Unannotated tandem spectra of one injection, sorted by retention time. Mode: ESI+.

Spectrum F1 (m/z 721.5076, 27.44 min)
strong (>30%): 703.8063 660.8974 184.1338 661.7882 365.4445 702.9510 465.3767
medium (5-30%): 675.6298 579.6145 704.6368 397.4314 580.4754 597.5614 689.7441

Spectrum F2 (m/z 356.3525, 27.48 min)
strong (>30%): 324.2955 298.2611 278.3233 339.2379 337.2986 336.2505 170.1678 132.0129
medium (5-30%): 208.0893 89.0399 257.2127
weak (<5%): 268.0221

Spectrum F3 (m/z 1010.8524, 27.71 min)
strong (>30%): 746.5600
medium (5-30%): 504.4214 992.9625 728.6646 522.4180 950.9468 951.9551 947.8782 993.8238 827.8691 1009.1676 949.9925 737.7753 925.7881

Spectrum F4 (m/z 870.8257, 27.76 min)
strong (>30%): 870.8283 824.7594
medium (5-30%): 551.6294 592.9929 810.8431 569.5220 841.8495 629.7027 643.8070 613.6600 537.4557 311.1301 802.7781 413.4414

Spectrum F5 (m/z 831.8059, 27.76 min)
strong (>30%): 571.6238 572.6096 570.6810
medium (5-30%): 524.5500 525.5452 523.5443 814.7937
weak (<5%): 813.7421

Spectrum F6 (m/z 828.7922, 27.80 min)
strong (>30%): 569.6658 571.5616 599.5881
medium (5-30%): 523.5753 545.5483 572.5650 600.5673 573.5729 546.5359 549.5230 568.8218 577.5611
weak (<5%): 574.5430 811.8708

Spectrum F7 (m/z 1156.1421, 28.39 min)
strong (>30%): 605.5990 606.6022
medium (5-30%): 338.3059 268.3004 339.3091

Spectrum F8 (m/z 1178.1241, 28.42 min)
strong (>30%): 1161.3440 1160.3973 841.0463

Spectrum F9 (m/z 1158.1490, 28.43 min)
strong (>30%): 606.6022 605.5992 607.6052
medium (5-30%): 338.3059 339.3091 268.3004
weak (<5%): 1158.1472 269.3037

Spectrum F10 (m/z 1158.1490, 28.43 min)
strong (>30%): 605.8342 606.6769 607.3597
medium (5-30%): 1139.0948 338.3303

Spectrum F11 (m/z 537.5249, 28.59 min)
strong (>30%): 281.2369 225.2656
medium (5-30%): 520.3223 479.2378 299.3014 504.1443 282.3078 477.3113 239.2719 123.1332 99.1121 169.1081 137.1284 151.1660

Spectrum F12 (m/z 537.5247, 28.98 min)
strong (>30%): 281.1897 263.3274 155.0620 297.3185 239.2875
medium (5-30%): 225.2309 127.0800 141.1567 257.3244 99.1314 169.1681 113.0929 519.5516 504.2733

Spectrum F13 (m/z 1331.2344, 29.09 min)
strong (>30%): 1299.8521 1313.3767 1281.1121 1283.7523 1269.1144 1175.1071 1280.3315 1197.0527
medium (5-30%): 876.6710 1257.5245 1285.1031

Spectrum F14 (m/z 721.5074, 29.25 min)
strong (>30%): 703.7052 184.0651 663.4242 661.2340 397.4507
medium (5-30%): 704.8535 627.5137 639.5873 467.3106 508.5913 437.4329 519.6046 353.4069 685.9561

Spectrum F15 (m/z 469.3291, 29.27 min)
strong (>30%): 329.1955
medium (5-30%): 411.3007 387.2119 409.3384 451.3663
weak (<5%): 369.4490 452.4127

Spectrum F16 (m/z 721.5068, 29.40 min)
strong (>30%): 184.1367 660.9661 663.3001 397.3318 591.3629 703.9022 706.1876 597.5615 685.5129 636.6898 551.2230 677.2634 563.4531 487.1860

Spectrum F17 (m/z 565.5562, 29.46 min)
strong (>30%): 281.2972 297.3448 291.3411 169.1784 155.1552 141.1600 253.1879 113.1287 547.6893
medium (5-30%): 325.2806 197.2468 299.3293 308.7789 151.1492

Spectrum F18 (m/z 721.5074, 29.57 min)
strong (>30%): 663.5634 703.7108 677.4756 661.8394 184.1709 397.3634 704.6531 481.1542 425.3284 693.1492 601.3878 549.3268 617.8215 497.2615

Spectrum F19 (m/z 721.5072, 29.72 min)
strong (>30%): 663.4296 703.8461 184.0465 685.6600 702.9589 409.3151 397.3688 645.8080 653.1593 661.7297 352.2543 483.3246 339.3869
medium (5-30%): 639.0132

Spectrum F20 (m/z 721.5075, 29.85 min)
strong (>30%): 663.4193 703.1086 184.0968
medium (5-30%): 653.0874 437.0482 639.2625 636.4682 397.3503 556.9848 533.4595 633.5128 579.0314 703.8541 356.3302

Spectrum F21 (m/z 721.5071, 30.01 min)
strong (>30%): 661.3858 663.6536 702.8745 397.2589 703.8278 639.2535 184.0987
medium (5-30%): 636.4844 437.1717 469.3713 584.5443 634.2952 640.2028 581.3979

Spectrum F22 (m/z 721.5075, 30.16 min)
strong (>30%): 639.1042 663.5127 397.2038 703.6653 184.1136 661.3433 704.6218 636.4891 702.6841 557.3392 652.9181 595.3753 623.4832
medium (5-30%): 713.2101

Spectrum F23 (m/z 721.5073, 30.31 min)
strong (>30%): 663.3940 661.3389 639.3389 704.7023
medium (5-30%): 675.4649 703.7205 184.0821 636.3286 397.4152 597.5602 489.3724 357.3536 556.8210 702.5724

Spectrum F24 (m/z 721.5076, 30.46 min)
strong (>30%): 639.1256 703.7961 397.3171 663.6747 661.7341 653.1628 636.3926 579.3420 702.9088 503.5597 663.0036
medium (5-30%): 184.1267 605.5755 660.8043

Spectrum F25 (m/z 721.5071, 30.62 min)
strong (>30%): 397.2034 703.5883 653.2747 639.2071 702.5705 661.3436 663.5733 605.4307 527.1511 437.3236 651.2480
medium (5-30%): 346.9833 704.4973 386.2750

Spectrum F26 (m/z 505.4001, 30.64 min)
strong (>30%): 487.5787 447.4033 445.2009 497.0019 446.2321 423.0564
medium (5-30%): 417.4569 488.4502 437.1352 486.4170 469.4546 179.0468 255.0515 269.0235

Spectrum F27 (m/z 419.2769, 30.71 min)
strong (>30%): 269.0126 254.9906 401.3825 149.0625 400.4277
medium (5-30%): 275.0858 361.2145 337.2634 350.8438 373.1419 301.2277 293.3012 359.2910 402.2659

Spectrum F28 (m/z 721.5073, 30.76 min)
strong (>30%): 663.1613 702.8099 661.1927 397.2849 639.4729 661.9039 437.2451 581.3631 638.6277 703.6852 605.3115 652.9644
medium (5-30%): 635.9975 685.3895

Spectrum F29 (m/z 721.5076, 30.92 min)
strong (>30%): 639.2955 661.2332 397.3672 703.5590 663.5952 662.9828 581.2147 465.3218 652.6104
medium (5-30%): 675.5524 563.2903 704.5356 366.3203 463.3675

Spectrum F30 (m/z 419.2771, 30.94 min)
strong (>30%): 269.0313 255.0128 275.0551 359.0906 401.3629
medium (5-30%): 148.9914 127.0634 361.0972 351.0457 337.3442 400.3779 378.3086 336.3292 402.2701

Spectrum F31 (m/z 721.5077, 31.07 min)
strong (>30%): 663.5585 703.6083 639.3548 571.2354 661.2256
medium (5-30%): 702.6883 397.3256 653.1629 675.2454 685.3746 443.2394 679.3418 184.1215 588.6533

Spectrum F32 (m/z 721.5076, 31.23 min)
strong (>30%): 663.4550 661.6655 653.3813 639.1207 703.1375 397.3320 577.7448 405.4684 184.0382 581.1183 703.8824 639.7986 660.9035
medium (5-30%): 597.4952

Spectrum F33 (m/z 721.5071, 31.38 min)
strong (>30%): 663.4062 397.3605 636.3187 702.8906 639.4484 703.5121 653.4918 571.3259 660.6199 638.6829 184.1936 661.2817 437.3526
medium (5-30%): 579.3350

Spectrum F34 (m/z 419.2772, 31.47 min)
strong (>30%): 269.0265 255.0433 337.2957
medium (5-30%): 336.3747 149.1321 275.2062 350.9709 361.1560 293.1571 401.3152 400.4079 378.2995 359.3230 301.2238

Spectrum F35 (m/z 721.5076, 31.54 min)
strong (>30%): 653.2191 639.3306 663.4506 702.9185 397.3307 571.0522 661.4787 703.8318 469.3663 662.2612
medium (5-30%): 437.3898 675.5988 636.4399 184.1053

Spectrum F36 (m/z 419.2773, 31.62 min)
strong (>30%): 269.0211 255.0143
medium (5-30%): 275.2740 336.7142 361.3026 149.0146 293.1787 359.1416 401.4131 378.3362 127.1081 350.8883 400.4473 167.1141

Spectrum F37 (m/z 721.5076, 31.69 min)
strong (>30%): 661.3849 639.3231 653.2415 397.3536 703.7338 663.3604 437.2714 595.2234 557.2846 675.3690
medium (5-30%): 571.2282 387.3249 580.1724 660.3986

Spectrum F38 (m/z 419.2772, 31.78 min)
strong (>30%): 255.0435 269.0280
medium (5-30%): 401.3882 275.1396 361.1306 293.3008 351.0551 358.8009 378.3945 149.0536 363.2925 233.2156

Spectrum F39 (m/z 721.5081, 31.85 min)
strong (>30%): 663.6143 653.1074 638.9100 703.4479 397.3513 661.8698 661.1132 571.2446 662.7789 649.6722 556.8906 364.3485
medium (5-30%): 437.2146 647.7850

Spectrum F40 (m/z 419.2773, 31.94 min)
strong (>30%): 268.9873 255.0496 275.0134
medium (5-30%): 337.2135 401.3978 361.1407 149.0847 359.1505 351.0798 127.1372 293.2475 378.2955 377.3362
weak (<5%): 85.0929

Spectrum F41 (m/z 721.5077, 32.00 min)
strong (>30%): 663.4219 638.8695 397.2686 652.9335 703.7234 661.4329
medium (5-30%): 366.3139 540.3546 675.1224 595.0887 489.3276 365.4219 557.0648 438.3741

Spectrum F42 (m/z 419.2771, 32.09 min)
strong (>30%): 268.9846 254.9072
medium (5-30%): 149.0506 127.1537 361.0967 401.1442 337.3705 359.1178 400.3651 275.2361 378.0997 303.3092 373.0859 172.0752

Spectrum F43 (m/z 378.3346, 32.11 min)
strong (>30%): 319.0716 318.1619 320.0052 332.0243 378.3392 296.3203 208.1894 347.1263 333.2414 301.2094
medium (5-30%): 321.0022 222.1226 372.1642 88.0546

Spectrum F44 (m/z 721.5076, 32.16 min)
strong (>30%): 703.4363 639.3851 661.4094 663.6285 653.3034 636.6659
medium (5-30%): 397.3893 535.1860 579.5510 571.2111 691.7151 631.6763 704.4038 493.4171

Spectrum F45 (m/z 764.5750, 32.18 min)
strong (>30%): 746.6823 682.5521 696.1501
medium (5-30%): 679.4764 706.4176 704.4833 705.2073 745.5369 697.1219 747.6696 600.5431 707.4377 663.3195 597.0440

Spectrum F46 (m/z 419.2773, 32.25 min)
strong (>30%): 269.0190 254.9984
medium (5-30%): 275.0408 401.4186 149.0527 351.0067 293.1794 337.3550 419.2755 359.2809 371.2030 361.4118 335.2245 378.2012

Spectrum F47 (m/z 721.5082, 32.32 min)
strong (>30%): 661.4954 703.7831 663.4990 639.2214 397.3491 653.4904 437.1734
medium (5-30%): 571.1962 557.3975 652.8888 399.3804 623.3819 662.8544 431.3235

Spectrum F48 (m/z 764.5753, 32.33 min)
strong (>30%): 746.6629 682.1943
medium (5-30%): 747.6783 745.5510 704.5298 706.5067 663.6233 705.3626 683.1542 524.4374 679.1736 696.1874 519.4620 570.9447

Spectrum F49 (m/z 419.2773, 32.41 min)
strong (>30%): 268.9979 254.9997
medium (5-30%): 127.0380 401.4691 361.1727 350.9812 275.1409 359.2273 400.4016 336.3122 337.2249 148.9282 360.2920 301.3089

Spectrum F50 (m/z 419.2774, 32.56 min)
strong (>30%): 269.0611 255.0846
medium (5-30%): 360.9963 337.2493 127.1263 275.1021 149.0968 336.3862 401.4772 351.1283 363.1821 378.3788 358.9570 402.3386

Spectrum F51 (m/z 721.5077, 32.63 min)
strong (>30%): 397.2627 661.2559 639.2286 437.2968 702.6943 557.2291 636.2719 653.3538 595.2983 597.4425 617.3505 703.4681 647.4548 184.0339

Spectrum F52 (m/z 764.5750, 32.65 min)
strong (>30%): 746.5672 682.2975
medium (5-30%): 704.6071 697.2130 683.1693 696.3434 663.3294 747.5417 706.7059 717.8034 684.1258 705.8683 733.7874 728.4183

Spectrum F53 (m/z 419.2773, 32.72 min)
strong (>30%): 269.0466 255.0039 337.2552
medium (5-30%): 359.1214 274.9413 350.9597 378.2607 127.0824 400.4941 149.0114 402.4763 336.2679 293.2784 361.2109

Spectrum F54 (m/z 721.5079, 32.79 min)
strong (>30%): 663.5939 653.4009 661.2261 639.3159 703.6559 397.3689 437.3196 688.2424
medium (5-30%): 570.5028 703.0175 571.5927 397.9849 686.8550 595.3639

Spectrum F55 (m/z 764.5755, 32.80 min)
strong (>30%): 746.5969 696.2060 705.2606 745.6027 704.2318 706.3329
medium (5-30%): 663.6107 682.2495 679.1044 614.1741 696.9760 734.5620 683.0315 534.8494

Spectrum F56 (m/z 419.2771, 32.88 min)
strong (>30%): 269.0170 255.0515
medium (5-30%): 337.2620 401.3179 361.2538 351.0579 293.2709 149.0719 275.2273 378.4205 269.8074 359.2466 363.3792 301.2362

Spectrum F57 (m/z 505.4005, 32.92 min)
strong (>30%): 447.3395 445.2764 436.9763 423.1454 488.3950 255.0479
medium (5-30%): 269.1627 369.1845 486.8487 448.4586 443.9165 295.3509 463.4187 496.9090

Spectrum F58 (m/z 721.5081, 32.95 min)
strong (>30%): 639.2402 653.0868 661.3033 663.5881 465.4885 571.1769 597.5933 636.6498 397.3941 704.7379
medium (5-30%): 591.4647 557.3788 685.4769 595.5533

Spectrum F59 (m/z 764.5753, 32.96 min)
strong (>30%): 746.6097 764.5844 745.6868 704.2865 696.6643
medium (5-30%): 706.2938 663.5637 682.3564 719.2014 705.1234 747.4785 623.5792 371.2422 679.6266

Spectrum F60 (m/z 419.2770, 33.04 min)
strong (>30%): 268.9862 254.9295 336.7300
medium (5-30%): 361.2318 127.1108 401.3999 351.0206 293.2419 378.2494 402.3308 148.9308 274.9551 400.4496 337.4188

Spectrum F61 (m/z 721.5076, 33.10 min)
strong (>30%): 663.2818 639.0834 661.4820 703.3829 653.1807 397.3322 571.0317 597.7114
medium (5-30%): 184.0716 545.3859 647.5375 481.2933 601.5834 637.2237

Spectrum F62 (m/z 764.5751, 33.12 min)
strong (>30%): 764.5785 746.5616 706.3976
medium (5-30%): 682.7156 745.5234 696.2743 697.3405 704.4727 681.9299 707.2687 748.3690 679.3281 708.3436 607.4706

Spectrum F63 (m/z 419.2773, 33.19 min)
strong (>30%): 268.9510 254.9325
medium (5-30%): 337.3236 149.0773 378.1867 401.3810 275.1938 359.1243 127.1226 293.0876 351.0714 361.2217 336.2408 345.2845

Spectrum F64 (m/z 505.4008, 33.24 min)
strong (>30%): 487.3167 423.1930 447.2459 445.2412 437.0334 488.4127 464.2657 446.2614 363.3771 241.1101
medium (5-30%): 341.3949 329.3698 387.6997 424.1655

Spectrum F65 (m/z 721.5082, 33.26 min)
strong (>30%): 703.7993 639.0910 653.0853 663.5220 661.3883 581.1451 660.5287
medium (5-30%): 557.2792 683.3906 595.2932 455.2853 465.4348 397.3792 533.5018

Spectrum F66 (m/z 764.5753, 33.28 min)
strong (>30%): 746.5740
medium (5-30%): 704.6622 745.7512 623.6805 663.3845 706.4669 493.5000 682.7515 703.8906 696.0730 719.2264 747.6392 377.0528 718.2189

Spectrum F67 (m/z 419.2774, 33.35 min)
strong (>30%): 268.9427 255.0166
medium (5-30%): 275.0267 378.3062 361.1749 149.1368 85.0947 359.0968 401.3041 127.0976 293.1738 400.4069 337.1976 254.0641

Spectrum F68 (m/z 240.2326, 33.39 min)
strong (>30%): 180.0860
medium (5-30%): 179.1674 164.1302 206.2456 194.2070 172.9950 222.2343 139.1737 170.1488 196.0027 166.1989 134.0689 212.0938
weak (<5%): 205.2249

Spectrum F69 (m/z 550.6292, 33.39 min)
strong (>30%): 550.6292
weak (<5%): 550.5635 550.4791 550.5069 549.6185

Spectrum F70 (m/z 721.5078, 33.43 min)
strong (>30%): 661.3502 639.3173 703.5607 652.7480 595.4557 698.9244 653.4132 364.2888
medium (5-30%): 675.3289 467.1733 702.8964 489.4263 437.2017 535.4072

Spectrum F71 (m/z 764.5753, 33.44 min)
strong (>30%): 746.6400 764.5825 704.4143
medium (5-30%): 682.0480 705.9417 683.0717 696.2570 600.2366 747.5731 663.3809 620.4684 723.3785 706.7689 745.2894

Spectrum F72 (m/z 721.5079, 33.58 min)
strong (>30%): 639.2422 661.2910 663.3900 585.1916 581.3834 397.2546 571.1331 653.1226 557.1325
medium (5-30%): 580.4562 678.2651 702.8364 540.9434 703.9196

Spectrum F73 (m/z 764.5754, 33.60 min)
strong (>30%): 746.5222 704.3535
medium (5-30%): 682.5070 697.0806 706.2922 696.1537 614.6548 679.4270 707.6266 705.2263 623.4805 644.5715 628.3138 663.4918

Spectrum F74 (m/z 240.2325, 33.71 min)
strong (>30%): 180.0395 181.1090 86.1151
medium (5-30%): 155.1764 154.0991 207.2489 168.1087 222.2441 173.0701 165.2159 182.1262 164.2069

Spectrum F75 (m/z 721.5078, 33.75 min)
strong (>30%): 639.2293 703.6133 653.3690 661.5751 570.9843
medium (5-30%): 533.6829 662.7821 366.6610 437.4291 581.4076 557.1227 365.3394 397.2161 571.8602

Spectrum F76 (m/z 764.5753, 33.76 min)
strong (>30%): 764.5814 746.6494 682.2039 704.2680
medium (5-30%): 705.4778 745.5860 683.1288 696.0865 623.9288 707.3436 747.5148 690.3586 581.2743 679.2730

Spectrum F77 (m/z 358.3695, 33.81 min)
strong (>30%): 340.3907 339.4215
medium (5-30%): 289.9626 298.1853 299.0312 290.9142 218.1420 107.9958 330.1671

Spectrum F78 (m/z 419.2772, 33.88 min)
strong (>30%): 269.0355 255.0849
medium (5-30%): 337.2625 359.1157 351.0796 336.3959 361.1584 148.9743 127.1398 275.1667 293.2777 268.2065 378.3369 400.2510

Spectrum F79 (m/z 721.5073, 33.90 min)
strong (>30%): 661.4241 639.2233 703.6744 653.1643 702.6463 571.2077 663.5939 581.2645 468.7759 677.3365
medium (5-30%): 675.1624 397.2814 557.4080 366.1227

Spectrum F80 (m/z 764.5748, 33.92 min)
strong (>30%): 746.6432 745.7057 683.1455 747.6566 682.2653
medium (5-30%): 706.4594 704.2504 663.4714 679.1286 697.1085 705.3061 623.7272 695.9966 679.9531

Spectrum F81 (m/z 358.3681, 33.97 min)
strong (>30%): 358.3719 340.4131
medium (5-30%): 289.9280 290.9910 300.0726 341.2679 145.1850 276.0564 284.2039 133.1568
weak (<5%): 322.6998 114.9194 169.0143 315.2931

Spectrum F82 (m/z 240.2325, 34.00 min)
strong (>30%): 180.0766 181.1533 222.0779
medium (5-30%): 150.1460 179.1369 164.1992 208.2288 155.1744 141.1850 207.2040 168.1950 125.1311 173.0734 136.1523

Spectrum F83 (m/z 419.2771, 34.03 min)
strong (>30%): 268.9983 254.9986
medium (5-30%): 400.3954 401.3557 361.1413 351.1412 359.1808 275.0966 265.3083 149.0417 293.2348 378.2839 337.3949 246.9547

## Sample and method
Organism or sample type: Homo sapiens
Mass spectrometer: LTQ Orbitrap Velos
Strain: HEK293T
Time: 48 h
Treatment: empty vector control (PLVX)
Material: cells
Data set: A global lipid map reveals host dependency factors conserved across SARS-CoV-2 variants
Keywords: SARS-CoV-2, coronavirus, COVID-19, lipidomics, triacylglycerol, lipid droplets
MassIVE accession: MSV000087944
